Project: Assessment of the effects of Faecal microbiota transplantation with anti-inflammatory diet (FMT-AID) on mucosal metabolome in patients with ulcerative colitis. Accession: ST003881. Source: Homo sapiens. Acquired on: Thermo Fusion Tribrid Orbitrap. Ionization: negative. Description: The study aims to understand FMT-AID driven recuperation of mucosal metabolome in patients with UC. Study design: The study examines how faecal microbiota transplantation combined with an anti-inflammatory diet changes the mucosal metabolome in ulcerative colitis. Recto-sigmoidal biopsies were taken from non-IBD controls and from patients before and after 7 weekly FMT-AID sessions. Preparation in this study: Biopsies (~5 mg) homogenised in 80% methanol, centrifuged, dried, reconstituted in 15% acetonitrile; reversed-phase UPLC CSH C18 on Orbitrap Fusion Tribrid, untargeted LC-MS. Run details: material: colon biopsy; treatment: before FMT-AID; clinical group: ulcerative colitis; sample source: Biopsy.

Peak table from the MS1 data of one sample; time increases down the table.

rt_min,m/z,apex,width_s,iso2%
2.09,267.0253,1.6e4,20,-
2.09,312.9271,1.2e4,23,-
2.09,340.9454,1.0e4,25,-
2.09,322.9888,9.6e3,12,-
2.09,80.9167,9.2e3,16,-
2.09,176.0023,9.0e3,27,-
2.09,172.9623,8.6e3,21,-
2.12,159.9390,7.9e4,117,-
2.12,242.0073,6.6e4,14,-
2.12,259.0073,5.4e4,23,-
2.12,164.9570,4.8e4,114,-
2.12,91.0016,3.6e4,9,-
2.12,245.9469,2.4e4,30,-
2.12,280.9893,2.4e4,23,-
2.12,173.5396,1.3e4,21,-
2.12,117.0078,7.7e3,25,-
2.12,116.9422,7.7e3,12,-
2.12,156.0301,7.1e3,20,-
2.12,214.9289,6.7e3,12,-
2.12,98.9390,6.4e3,16,-
2.15,90.9944,2.6e4,11,-
2.15,237.9946,2.3e4,12,-
2.15,161.0091,1.7e4,27,-
2.15,226.9276,1.5e4,106,-
2.15,443.1074,1.1e4,12,-
2.15,155.0097,1.1e4,41,-
2.15,231.0148,1.0e4,12,-
2.15,342.9596,8.7e3,11,-
2.18,71.0137,6.6e4,27,-
2.18,161.9356,3.6e4,119,-
2.18,204.9425,3.5e4,32,-
2.18,73.0293,3.5e4,21,-
2.18,244.9617,2.8e4,25,-
2.18,266.0285,2.5e4,23,-
2.18,305.9318,1.6e4,112,-
2.18,266.0341,1.4e4,23,-
2.18,212.9807,1.3e4,21,-
2.18,144.0301,1.2e4,78,-
2.20,182.9911,8.4e4,25,-
2.20,359.0734,7.6e4,34,-
2.20,361.0891,2.6e4,25,-
2.20,185.0068,2.1e4,16,-
2.20,189.0213,1.1e4,122,-
2.20,312.9492,1.1e4,21,-
2.20,199.9813,9.7e3,23,-
2.20,123.9463,9.4e3,108,-
2.20,200.9718,9.1e3,14,-
2.20,249.0576,8.3e3,9,-
2.20,206.9888,7.9e3,9,-
2.20,221.9469,7.2e3,23,-
2.20,234.9626,6.4e3,7,-
2.23,188.0564,8.6e4,14,-
2.23,247.0937,2.6e4,20,-
2.23,249.0031,2.1e4,16,-
2.23,126.9871,1.3e4,80,-
2.23,151.0460,1.3e4,23,-
2.23,393.9683,6.9e3,18,-
2.23,203.9364,6.8e3,21,-
2.23,260.9164,6.2e3,16,-
2.26,214.0218,9.4e4,16,-
2.26,280.0689,9.2e4,14,-
2.26,152.0231,4.2e4,16,-
2.26,250.9516,3.6e4,18,-
2.26,151.0296,2.7e4,16,-
2.26,151.0059,2.2e4,11,-
2.26,108.0202,2.0e4,12,-
2.26,303.0595,1.9e4,11,-
2.26,287.0012,1.8e4,12,-
2.26,277.0251,1.3e4,14,-
2.26,289.0193,1.3e4,14,-
2.26,267.0374,1.2e4,14,-
2.26,270.9852,1.1e4,14,-
2.26,150.0182,9.4e3,12,-
2.26,116.9312,9.2e3,14,-
2.29,395.0959,5.0e4,25,-
2.29,204.0336,5.0e4,27,-
2.29,302.0508,4.3e4,12,-
2.29,151.0290,2.7e4,9,-
2.29,280.9842,2.6e4,14,-
2.29,128.0194,2.4e4,9,-
2.29,236.0038,1.6e4,18,-
2.29,270.9756,1.1e4,14,-
2.29,331.9978,1.0e4,23,-
2.29,497.1021,8.6e3,20,-
2.29,289.0767,8.0e3,21,-
2.29,116.9147,7.9e3,32,-
2.29,126.0559,6.7e3,14,-
2.32,166.9985,4.0e4,82,-
2.32,250.9788,1.4e4,27,-
2.32,226.0156,8.0e3,14,-
2.32,169.0142,7.8e3,25,-
2.32,101.0050,7.2e3,23,-
2.35,197.0316,1.6e4,44,-
2.35,396.1162,1.5e4,7,-
2.35,418.0976,9.2e3,23,-
2.35,287.0523,8.5e3,21,-
2.35,99.0450,8.4e3,46,-
2.35,75.0015,6.5e3,12,-
2.38,91.0136,3.3e4,7,-
2.38,278.0181,1.6e4,32,-
